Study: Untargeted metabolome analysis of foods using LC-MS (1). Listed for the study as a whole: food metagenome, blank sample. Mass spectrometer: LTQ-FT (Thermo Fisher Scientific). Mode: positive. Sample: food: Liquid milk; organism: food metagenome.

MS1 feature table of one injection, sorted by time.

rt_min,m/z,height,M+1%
40.23,1079.860,2.8e4,134
40.26,934.464,8.0e4,-
40.26,1151.894,4.6e4,-
40.26,1089.038,4.2e4,-
40.26,690.495,2.8e4,-
40.29,1089.371,2.7e5,124
40.29,934.034,2.0e5,-
40.29,934.177,1.7e5,-
40.29,933.892,1.7e5,7
40.29,934.320,1.5e5,-
40.29,933.748,6.7e4,33
40.29,934.607,6.4e4,-
40.29,958.468,3.4e4,-
40.29,958.269,3.2e4,-
40.29,1202.413,3.0e4,114
40.29,1307.248,2.8e4,-
40.29,958.668,2.6e4,-
40.32,1089.205,1.1e5,298
40.32,1202.581,4.1e4,-
40.32,1307.447,2.8e4,-
40.38,1013.644,1.1e5,-
40.38,1013.501,8.2e4,-
40.38,987.338,5.8e4,-
40.38,1013.787,5.6e4,-
40.38,1181.916,3.5e4,263
40.38,1013.213,2.6e4,-
40.38,1014.074,2.6e4,-
40.38,887.065,2.6e4,-
40.41,889.592,3.2e5,-
40.41,1037.356,3.1e5,237
40.41,889.735,2.8e5,-
40.41,889.449,2.3e5,-
40.41,889.306,1.6e5,10
40.41,889.879,1.5e5,-
40.41,1037.189,1.1e5,-
40.41,890.023,1.1e5,-
40.41,1244.828,9.4e4,25
40.41,1245.228,8.4e4,-
40.41,778.518,7.7e4,-
40.41,1013.359,6.7e4,12
40.41,890.166,5.8e4,-
40.41,1151.227,4.5e4,146
40.41,778.266,4.3e4,100
40.41,889.164,4.0e4,-
40.41,1013.932,3.1e4,-
40.41,1151.060,2.7e4,226
40.44,859.224,3.6e5,17
40.44,1245.028,1.0e5,-
40.44,778.644,6.9e4,-
40.44,778.393,6.7e4,50
40.44,1244.629,5.7e4,49
40.44,1182.083,5.5e4,164
40.44,1245.429,5.0e4,-
40.44,1066.534,4.4e4,-
40.44,986.909,4.3e4,-
40.44,1066.866,3.4e4,-
40.44,987.626,2.9e4,-
40.48,859.625,3.7e5,3
40.48,859.825,2.6e5,-
40.48,859.024,1.6e5,63
40.48,1074.030,1.6e5,12
40.48,1073.779,1.2e5,121
40.51,1074.531,8.0e4,-
40.51,1073.530,6.6e4,-
40.51,1189.419,3.3e4,-
40.54,1050.684,6.1e4,146
40.54,690.508,3.3e4,-
40.54,613.788,3.2e4,-
40.54,784.850,2.8e4,-
40.54,784.706,2.7e4,-
40.57,1208.572,5.6e4,214
40.57,1036.350,5.3e4,-
40.57,1019.646,3.4e4,-
40.57,710.316,2.9e4,85
40.57,915.490,2.6e4,-
40.61,1208.737,1.0e5,143
40.61,1064.177,7.9e4,98
40.61,1065.513,6.4e4,64
40.61,1036.490,5.9e4,-
40.61,1036.633,5.4e4,-
40.61,1036.206,4.8e4,-
40.61,1064.010,4.6e4,192
40.61,912.726,4.1e4,-
40.61,180.065,4.1e4,-
40.61,1277.211,3.8e4,-
40.61,1036.781,3.6e4,-
40.61,1019.502,3.3e4,-
40.61,912.869,2.6e4,-
40.63,180.065,9.3e4,-
40.63,912.295,7.3e4,-
40.63,1277.013,5.9e4,-
40.63,912.582,5.0e4,-
40.63,912.438,3.9e4,-
40.63,1276.812,3.8e4,34
40.63,1277.412,3.5e4,-
40.63,1215.737,2.9e4,-
40.63,906.930,2.8e4,-
40.66,945.743,4.3e4,-
40.66,1276.609,3.0e4,52
40.69,1102.698,1.1e5,146
40.69,945.600,7.5e4,-
40.69,1102.531,6.3e4,226
40.69,945.314,5.4e4,-
40.69,1323.437,5.1e4,-
40.69,1323.237,5.0e4,-
40.69,945.885,3.5e4,-
40.69,613.777,3.0e4,-
40.69,1323.836,2.9e4,-
40.73,945.456,6.0e4,-
40.73,1215.904,3.6e4,-
40.73,496.266,3.5e4,52
40.73,1323.636,3.1e4,-
40.73,1216.239,3.0e4,-
40.73,1323.037,2.8e4,46
40.76,1216.072,3.7e4,-
40.76,1042.349,2.7e4,-
40.79,180.066,1.2e5,9
40.79,359.124,3.5e4,-
40.79,562.141,3.3e4,37
40.79,576.130,3.1e4,38
40.79,454.070,2.6e4,-
40.83,893.967,6.6e4,-
40.83,998.759,2.7e4,-
40.86,1195.410,1.4e5,123
40.86,1024.922,9.5e4,15
40.86,1025.209,8.5e4,-
40.86,1024.779,8.3e4,12
40.86,1025.065,7.7e4,-
40.86,1164.887,6.8e4,-
40.86,1025.352,6.0e4,-
40.86,893.716,5.2e4,73
40.86,874.154,5.0e4,154
40.86,998.617,4.8e4,-
40.86,1165.222,4.3e4,-
40.86,656.117,4.0e4,42
40.86,998.474,3.7e4,-
40.86,1024.637,3.6e4,47
40.86,1434.693,3.3e4,-
40.86,690.504,3.1e4,-
40.86,655.866,2.8e4,108
40.86,1025.496,2.8e4,-
40.86,896.932,2.6e4,-
40.89,1164.553,6.6e4,22
40.89,1195.244,6.4e4,266
40.89,998.332,3.3e4,-
40.97,940.321,6.8e4,100
40.97,940.154,6.1e4,122
40.97,1202.412,2.9e4,-
41.01,1128.385,3.9e4,-
41.01,1128.185,3.1e4,-
41.01,592.737,2.6e4,-
41.04,592.135,1.4e5,-
41.04,592.336,1.1e5,-
41.04,591.935,1.0e5,10
41.04,592.537,8.0e4,-
41.04,493.614,5.7e4,54
41.07,766.387,1.0e5,-
41.07,766.587,6.8e4,-
41.07,493.447,4.4e4,127
41.07,739.917,4.0e4,55
41.07,765.986,3.9e4,55
41.07,1202.745,3.6e4,-
41.07,740.169,3.6e4,-
41.10,491.287,1.7e5,23
41.10,766.186,8.0e4,15
41.10,1094.524,4.4e4,-
41.10,766.788,4.2e4,-
41.10,957.482,3.5e4,80
41.10,957.734,3.0e4,-
41.13,875.418,1.3e5,-
41.13,875.218,1.1e5,13
41.13,875.619,1.0e5,-
41.13,1094.022,7.9e4,-
41.13,875.820,6.7e4,-
41.13,1093.772,4.8e4,148
41.13,875.017,4.7e4,72
41.13,1093.522,2.8e4,-
41.19,766.265,8.6e4,-
41.19,760.120,6.9e4,-
41.19,392.271,6.1e4,41
41.19,1209.751,3.1e4,-
41.22,885.972,3.8e5,-
41.22,1062.965,2.8e5,-
41.22,1328.959,8.4e4,82
41.22,759.834,7.7e4,-
41.22,886.597,6.9e4,-
41.22,766.839,6.4e4,-
41.22,759.977,5.8e4,-
41.22,1328.709,5.3e4,190
41.22,760.263,4.9e4,-
41.22,895.125,4.4e4,94
41.22,1072.773,4.4e4,-
41.22,1074.351,3.9e4,-
41.22,1072.570,3.7e4,-
41.22,759.690,3.4e4,-
41.22,690.525,3.0e4,-
41.22,894.955,2.9e4,178
41.22,890.298,2.7e4,-
41.25,1049.358,2.7e5,5
41.25,1049.157,2.7e5,9
41.25,766.409,1.4e5,-
41.25,766.552,1.2e5,-
41.25,1048.757,6.2e4,-
41.25,874.132,6.0e4,-
41.25,613.781,3.6e4,-
41.25,1072.971,3.3e4,-
41.28,874.465,3.0e5,7
41.28,874.299,2.0e5,146
41.28,1049.558,1.9e5,-
41.28,1048.958,1.5e5,39
41.28,766.695,1.1e5,-
41.28,1049.759,9.7e4,-
41.28,875.134,7.6e4,-
41.28,894.645,5.8e4,-
41.28,893.642,3.8e4,-
41.28,670.734,3.1e4,-
41.28,1072.370,3.0e4,47
41.32,893.976,2.3e5,56
41.32,874.799,2.3e5,-
41.32,894.310,1.7e5,-
41.32,893.809,1.2e5,233
41.32,766.122,3.0e4,-
41.32,670.857,2.8e4,-
41.35,521.293,3.2e4,-
41.38,624.748,3.0e5,-
41.38,624.949,2.6e5,-
41.38,520.958,1.8e5,-
41.38,520.791,1.7e5,54
41.38,520.624,1.0e5,92
41.38,780.684,7.7e4,-
41.38,625.351,6.3e4,-
41.38,780.434,4.6e4,137
41.38,923.538,4.0e4,47
41.38,781.186,3.6e4,-
41.38,766.982,3.4e4,-
41.38,498.939,3.2e4,79
41.41,1116.195,2.5e5,7
41.41,1116.028,1.8e5,123
41.41,625.149,1.6e5,-
41.41,1116.529,1.6e5,-
41.41,624.548,1.3e5,21
41.41,1115.862,7.1e4,71
41.41,956.882,6.3e4,-
41.41,1339.436,4.2e4,-
41.41,766.979,3.7e4,-
41.41,1339.034,3.7e4,39
41.41,957.026,3.6e4,-
41.41,1339.637,3.6e4,-
41.41,690.506,2.6e4,-
41.44,1339.234,4.8e4,-
41.44,957.168,4.0e4,-
41.47,711.834,8.6e4,68
41.47,1093.770,3.6e4,126
41.50,875.418,8.0e4,-
41.50,875.619,7.5e4,-
41.50,875.217,7.2e4,19
41.50,875.819,4.1e4,-
41.50,879.063,3.1e4,-
41.50,1094.524,2.9e4,-
41.50,876.019,2.6e4,-
41.54,878.461,1.1e5,-
41.54,878.662,8.4e4,-
41.54,878.261,7.7e4,12
41.54,1094.020,6.4e4,-
41.54,878.863,5.4e4,-
41.54,1007.027,4.7e4,85
41.54,1097.827,3.3e4,-
41.54,875.017,2.9e4,-
41.54,878.061,2.6e4,-
41.57,1015.502,6.7e4,114
41.57,621.347,6.6e4,-
41.57,864.454,4.8e4,-
41.57,864.255,4.8e4,-
41.57,621.097,4.3e4,104
41.57,864.054,3.9e4,17
41.57,864.656,2.8e4,-
41.61,677.336,3.1e4,96
41.71,699.601,7.3e4,43
41.71,932.133,7.2e4,158
41.71,699.350,3.9e4,103
41.74,810.154,1.0e5,138
41.77,810.405,1.7e5,7
41.77,810.906,7.8e4,-
41.77,1079.872,4.3e4,184
41.77,1092.545,2.8e4,59
41.81,808.634,7.1e4,15
41.81,674.029,3.3e4,88
41.83,808.834,7.6e4,-
41.83,809.035,7.1e4,-
41.83,809.235,4.3e4,-
41.83,808.434,3.0e4,72
41.93,747.919,8.2e4,67
42.00,681.922,6.2e4,66
42.03,545.801,7.7e4,52
42.06,830.397,5.4e4,-
42.06,1055.553,3.6e4,87
42.10,830.146,3.0e4,161
42.17,750.998,1.2e5,11
42.17,626.166,6.3e4,-
42.17,891.813,5.2e4,-
42.17,892.014,2.9e4,-
42.17,796.887,2.7e4,75
42.20,751.198,1.3e5,-
42.20,356.183,9.1e4,14
42.20,891.612,7.4e4,-
42.20,891.412,7.4e4,-
42.20,1114.013,6.7e4,73
42.20,891.211,5.8e4,-
42.20,1113.763,5.8e4,129
42.20,750.798,5.0e4,42
42.20,625.999,5.0e4,103
42.20,751.599,4.2e4,-
42.20,938.748,4.0e4,-
42.20,626.500,3.0e4,-
42.20,625.832,2.8e4,-
42.20,1113.512,2.7e4,-
42.23,820.412,8.1e4,11
42.23,751.398,8.1e4,-
42.23,820.161,7.2e4,22
42.23,620.318,5.3e4,-
42.23,820.663,3.6e4,-
42.23,749.419,3.1e4,67
42.23,819.911,2.9e4,59
42.23,620.067,2.9e4,100
42.26,442.782,3.4e4,44
42.30,632.857,1.9e5,86
42.30,659.341,6.6e4,-
42.30,761.748,2.7e4,70
42.33,901.079,4.9e4,-
42.33,901.279,4.1e4,-
42.33,900.879,3.9e4,-
42.33,901.480,3.8e4,-
42.40,849.077,6.4e4,-
42.40,979.909,4.9e4,25
42.40,980.710,2.9e4,-
42.40,950.465,2.7e4,-
42.40,950.666,2.6e4,-
42.43,980.109,8.7e4,-
42.43,606.914,6.8e4,-
42.43,707.397,5.1e4,29
42.43,849.478,4.4e4,-
42.43,607.057,3.7e4,-
42.46,707.731,1.7e5,-
42.46,848.876,6.7e4,-
42.46,980.310,6.6e4,-
42.46,980.510,5.6e4,-
42.46,740.247,2.7e4,48
42.46,272.186,2.6e4,-
42.48,707.564,1.4e5,65
42.48,606.771,5.9e4,-
42.52,563.944,2.5e5,98
42.52,588.345,9.4e4,105
42.52,708.232,5.4e4,-
42.52,613.778,3.7e4,-
42.55,1139.053,3.5e5,137
42.55,759.703,2.3e5,116
42.55,990.054,6.9e4,96
42.55,849.277,5.9e4,-
42.55,708.400,4.0e4,-
42.55,845.346,2.8e4,93
42.58,606.627,4.8e4,-
42.58,690.473,3.9e4,-
42.58,613.754,3.7e4,-
42.58,620.922,3.7e4,-
42.58,660.348,3.2e4,97
42.58,740.581,3.1e4,-
42.58,1147.568,2.8e4,100
42.62,905.151,4.2e4,85
42.62,904.984,3.1e4,113
42.62,813.887,2.7e4,-
42.62,1085.783,2.6e4,54
42.68,724.243,1.1e5,-
42.68,724.076,1.1e5,119
42.68,753.228,3.9e4,51
42.68,723.909,3.7e4,63
42.68,926.471,3.0e4,-
42.71,647.599,3.2e5,-
42.71,647.349,2.0e5,109
42.71,648.101,1.0e5,-
42.71,763.241,9.4e4,-
42.71,926.271,4.2e4,-
42.71,915.406,3.9e4,-
42.71,868.689,3.8e4,-
42.71,915.605,3.8e4,-
42.71,621.353,3.6e4,-
42.71,771.727,3.5e4,94
42.71,762.573,3.5e4,61
42.71,920.080,3.1e4,-
42.71,915.325,3.1e4,-
42.71,771.561,2.8e4,119
42.71,690.460,2.7e4,-
42.71,613.744,2.6e4,-
42.74,1144.361,3.9e5,-
42.74,1143.360,1.9e5,-
42.74,762.907,1.6e5,-
42.74,762.740,1.3e5,97
42.74,771.895,6.4e4,-
42.74,926.071,4.8e4,-
42.74,1289.391,4.8e4,72
42.74,755.752,4.6e4,116
